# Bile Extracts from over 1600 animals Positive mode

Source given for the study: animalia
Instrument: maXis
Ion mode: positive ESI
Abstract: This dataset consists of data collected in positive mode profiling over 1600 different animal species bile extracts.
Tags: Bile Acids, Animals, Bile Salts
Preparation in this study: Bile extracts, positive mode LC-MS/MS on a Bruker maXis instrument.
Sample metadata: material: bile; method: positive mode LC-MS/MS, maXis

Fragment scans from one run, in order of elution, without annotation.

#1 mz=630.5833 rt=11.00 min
627.0521	5
630.5825	100

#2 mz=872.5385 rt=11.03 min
146.9808	50
599.5044	18
621.4864	98
622.4891	39
745.4780	64
746.4814	34
747.4858	9
804.5506	100
805.5546	52
806.5629	11

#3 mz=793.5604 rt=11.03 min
146.9809	8
184.0724	100
185.0763	6
621.4827	9
622.4837	5
651.5389	3
745.4778	11
746.4830	3
782.5712	11
783.5734	8

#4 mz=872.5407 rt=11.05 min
146.9818	59
599.5076	18
621.4868	100
622.4869	37
623.4863	13
745.4777	59
746.4765	31
804.5553	100
805.5563	53
806.5613	11

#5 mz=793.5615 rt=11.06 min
146.9822	10
184.0728	100
185.0761	7
621.4833	10
622.4908	4
651.5286	3
745.4807	10
746.4787	6
782.5718	13
783.5774	6

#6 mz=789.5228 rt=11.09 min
120.9658	4
146.9827	5
164.0094	11
184.0725	100
185.0786	10
186.0735	5
621.4802	4
647.4975	9
648.5004	6
745.4752	5

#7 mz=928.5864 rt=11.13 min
164.0090	15
188.0916	14
206.0138	15
220.0295	9
290.0445	38
308.0518	32
326.0565	100
603.5611	10
723.4948	10
928.5837	17

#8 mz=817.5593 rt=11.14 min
146.9799	74
184.0720	100
621.4823	36
647.5004	39
745.4807	50
771.4940	48
772.4955	26
804.5468	86
805.5535	50
806.5643	20

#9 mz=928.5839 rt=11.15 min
205.9996	9
206.0209	15
290.0034	9
290.0403	38
308.0450	32
326.0594	100
627.5316	16
628.5314	14
723.4955	10
928.5851	18

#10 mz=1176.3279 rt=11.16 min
184.0740	100
745.4755	13
782.5686	51
783.5242	12
783.5700	22
804.5582	93
805.4774	13
805.5613	53
806.5589	14
808.5776	11

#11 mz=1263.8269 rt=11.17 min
184.0719	18
621.4814	10
745.4872	20
746.4476	6
804.3951	6
804.5564	100
805.5641	35
806.5019	8
806.5633	16
830.5654	11

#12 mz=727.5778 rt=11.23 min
146.9840	19
184.0748	100
185.0755	11
542.4904	37
543.4949	14
544.5098	23
666.4451	12
666.4891	27
667.4929	10
668.5026	28

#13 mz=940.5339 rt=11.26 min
146.9796	60
621.4841	59
622.4954	28
745.4474	34
745.4864	41
746.4750	30
804.5504	100
805.5065	21
805.5714	48
806.5480	20

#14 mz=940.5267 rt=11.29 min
146.9801	31
184.0753	12
599.5183	12
621.4811	73
622.4850	47
745.4760	46
746.4783	17
804.5453	100
805.5546	49
806.5505	15

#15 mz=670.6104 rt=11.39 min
670.4277	5
670.5204	10
670.6125	100

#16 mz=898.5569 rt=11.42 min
146.9788	62
298.1655	29
645.4974	32
647.4928	87
648.5138	33
771.4933	67
772.4803	33
828.5438	36
830.5683	100
831.5707	50

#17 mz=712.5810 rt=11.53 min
123.1191	5
306.2824	5
575.5009	42
644.4854	11
644.5903	100
645.4952	6
645.5989	55
646.5532	7
646.5960	16
647.6039	4

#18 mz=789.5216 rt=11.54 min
146.9828	7
164.0072	12
184.0720	100
185.0740	16
186.0746	7
621.4956	5
647.4964	12
648.4918	6
745.4769	6
786.5020	5

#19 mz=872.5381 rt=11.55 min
146.9806	51
599.4965	18
621.4838	84
622.4819	30
623.4972	10
745.4805	63
746.4798	27
804.5499	100
805.5522	44
806.5569	18

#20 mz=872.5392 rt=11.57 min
146.9809	51
599.4948	13
621.4809	87
622.4882	33
623.4924	10
745.4747	56
746.4780	27
804.5492	100
805.5544	39
806.5624	10

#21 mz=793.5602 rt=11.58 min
146.9807	8
184.0727	100
185.0750	5
621.4764	13
622.4788	4
651.5212	3
745.4800	7
746.4797	5
782.5663	11
783.5620	6

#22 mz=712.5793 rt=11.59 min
186.0645	5
306.2807	6
337.2720	6
575.4918	34
644.4702	8
644.5897	100
645.4985	9
645.6000	54
646.5854	10
647.5668	6

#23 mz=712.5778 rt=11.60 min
306.2691	5
575.4404	9
575.5021	48
576.4393	7
644.4106	5
644.4929	16
644.5977	100
645.5134	9
645.5968	50
646.6008	6

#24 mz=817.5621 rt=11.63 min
146.9820	36
184.0726	100
621.4828	37
622.4851	14
647.5037	21
745.4791	38
771.4900	34
772.5037	19
804.5542	58
805.5582	46

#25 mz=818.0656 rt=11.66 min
146.9813	29
184.0726	100
621.4780	23
647.5070	18
745.4838	19
746.4789	16
771.4980	21
772.5031	13
804.5496	47
805.5463	25

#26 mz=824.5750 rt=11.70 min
146.9805	59
184.0745	31
623.5038	20
641.5018	18
645.4830	100
646.4897	16
647.5060	9
765.5031	9
769.4826	55
770.4720	9

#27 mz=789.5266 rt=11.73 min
120.9644	5
146.9807	9
164.0074	11
184.0726	100
185.0769	14
186.0775	8
621.4842	5
647.4969	10
745.4713	5
786.4967	6

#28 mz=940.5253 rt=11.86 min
146.9808	37
621.4864	38
622.4845	38
745.4733	58
746.4846	24
804.4182	18
804.4459	24
804.5446	100
805.5411	56
806.5624	28

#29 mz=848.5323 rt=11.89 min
146.9792	100
184.0715	15
575.4926	23
597.4847	68
598.4807	20
721.4691	70
722.4810	21
778.5325	15
780.5453	82
781.5494	55

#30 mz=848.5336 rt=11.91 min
146.9814	100
575.4996	18
597.4852	54
598.4864	21
721.4669	55
722.4677	25
723.4790	14
780.5438	81
781.5458	32
782.5334	14

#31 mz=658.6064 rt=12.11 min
264.2612	2
658.6083	100

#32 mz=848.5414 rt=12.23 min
146.9819	48
575.5013	15
576.5060	7
597.4842	46
598.4882	17
721.4784	49
722.4822	22
780.5528	100
781.5552	41
782.5585	12

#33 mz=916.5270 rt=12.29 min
146.9815	39
575.4996	14
597.4824	37
598.4874	15
721.4788	41
722.4810	20
723.4923	5
780.5488	100
781.5560	42
782.5624	11

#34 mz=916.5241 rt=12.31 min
146.9802	33
575.4993	10
597.4816	31
598.4807	14
721.4738	39
722.4772	17
723.4825	6
780.5490	100
781.5509	43
782.5477	14

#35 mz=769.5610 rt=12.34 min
146.9812	8
184.0726	100
185.0748	6
597.4851	7
625.5162	8
626.5215	6
721.4752	9
722.4752	4
758.5668	15
759.5739	7

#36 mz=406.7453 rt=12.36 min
124.9993	18
163.0169	41
184.0735	45
189.0051	18
333.1505	33
334.1626	16
335.1635	100
336.1653	23
351.1594	23
353.1736	20

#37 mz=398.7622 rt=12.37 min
125.0000	7
163.0166	13
184.0703	7
319.1933	16
331.2127	11
337.2033	100
338.2066	20
339.1998	5
355.2137	19
360.2136	6

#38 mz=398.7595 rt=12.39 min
124.9997	6
163.0162	12
184.0705	7
319.1927	14
331.2133	14
337.2034	100
338.2058	17
339.2122	4
355.2151	15
360.2141	4

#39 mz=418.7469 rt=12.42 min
125.0001	25
163.0138	40
181.0273	31
184.0691	25
333.1557	30
335.1671	77
337.1982	24
353.1770	20
359.1665	100
360.1671	24

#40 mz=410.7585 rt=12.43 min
124.9987	15
163.0163	41
184.0716	22
319.1967	16
336.1767	12
337.2043	56
343.1942	100
344.1961	29
361.2047	45
384.2210	11

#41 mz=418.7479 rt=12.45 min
124.9974	21
163.0141	42
181.0265	22
184.0705	30
333.1556	28
335.1677	69
337.1958	23
353.1778	21
359.1644	100
360.1636	18

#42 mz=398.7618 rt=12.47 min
125.0000	6
163.0163	12
181.0259	4
184.0740	6
319.1935	15
331.2157	11
337.2043	100
338.2060	18
355.2143	16
360.2209	3

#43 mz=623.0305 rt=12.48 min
393.9676	18
413.9763	13
415.9690	13
455.9900	18
475.9930	18
477.9901	35
540.0060	89
540.9979	12
558.0170	32
623.0323	100

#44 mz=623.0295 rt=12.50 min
331.9567	13
393.9715	23
413.9766	16
415.9731	14
455.9876	21
475.9951	24
477.9914	42
540.0078	100
558.0186	34
623.0317	88

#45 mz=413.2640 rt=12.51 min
163.0138	16
301.1401	15
337.2034	58
339.2171	29
343.1950	100
344.1992	34
355.2178	15
361.2000	46
362.2023	16
413.2636	35

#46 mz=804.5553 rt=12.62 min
146.9821	12
184.0727	100
185.0768	5
189.0139	4
413.1950	4
413.2600	33
414.2685	5
621.4454	5
621.4788	9
622.4957	7

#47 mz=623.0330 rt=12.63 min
331.9555	13
393.9692	26
413.9740	17
415.9706	16
455.9862	22
475.9925	24
477.9886	39
540.0051	100
558.0166	35
623.0315	93

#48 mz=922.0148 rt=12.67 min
95.0902	4
301.1237	4
314.2805	6
341.3010	8
411.1558	4
644.0121	4
738.1570	4
789.9845	4
922.0132	100

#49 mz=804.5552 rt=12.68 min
146.9809	11
184.0731	100
185.0789	5
301.1354	5
413.2654	25
414.2639	13
621.4827	9
622.0507	3
622.4901	4
746.4750	4

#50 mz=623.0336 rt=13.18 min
393.9697	24
413.9753	16
415.9709	14
455.9884	22
475.9949	23
477.9880	46
540.0060	100
541.0088	11
558.0159	36
623.0330	97

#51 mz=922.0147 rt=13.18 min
301.1244	4
301.1430	5
790.0097	3
922.0262	100

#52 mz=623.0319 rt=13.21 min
331.9536	12
393.9693	26
413.9760	16
415.9713	16
455.9884	19
475.9937	26
477.9878	44
540.0054	100
558.0175	34
623.0305	94

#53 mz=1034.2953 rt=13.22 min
189.0051	3
301.1476	12
413.1985	12
413.2644	100
414.2498	18
414.2692	24
415.2666	7
644.0303	9
717.6677	4

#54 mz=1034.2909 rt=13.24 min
301.1401	7
302.1249	4
375.7186	4
413.1482	10
413.2655	100
414.2234	7
414.2691	45
454.2748	4
643.9609	4
643.9948	4

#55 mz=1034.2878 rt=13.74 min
301.1404	10
302.1304	3
337.1995	4
413.1685	6
413.2668	100
414.2701	31
415.2148	3
415.2777	15
674.0486	3

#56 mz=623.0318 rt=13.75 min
393.9695	24
413.9758	14
415.9738	12
455.9874	21
475.9941	24
477.9892	38
540.0059	96
541.0049	13
558.0165	34
623.0316	100

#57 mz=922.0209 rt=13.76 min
162.0403	3
176.0471	3
301.1399	6
301.9890	3
422.7968	3
622.0098	3
758.9597	3
922.0127	100

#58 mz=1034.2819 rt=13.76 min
301.1172	7
301.1412	8
302.1422	3
319.1586	3
413.1469	5
413.2127	17
413.2650	100
414.2665	26
415.2694	7
644.0109	5
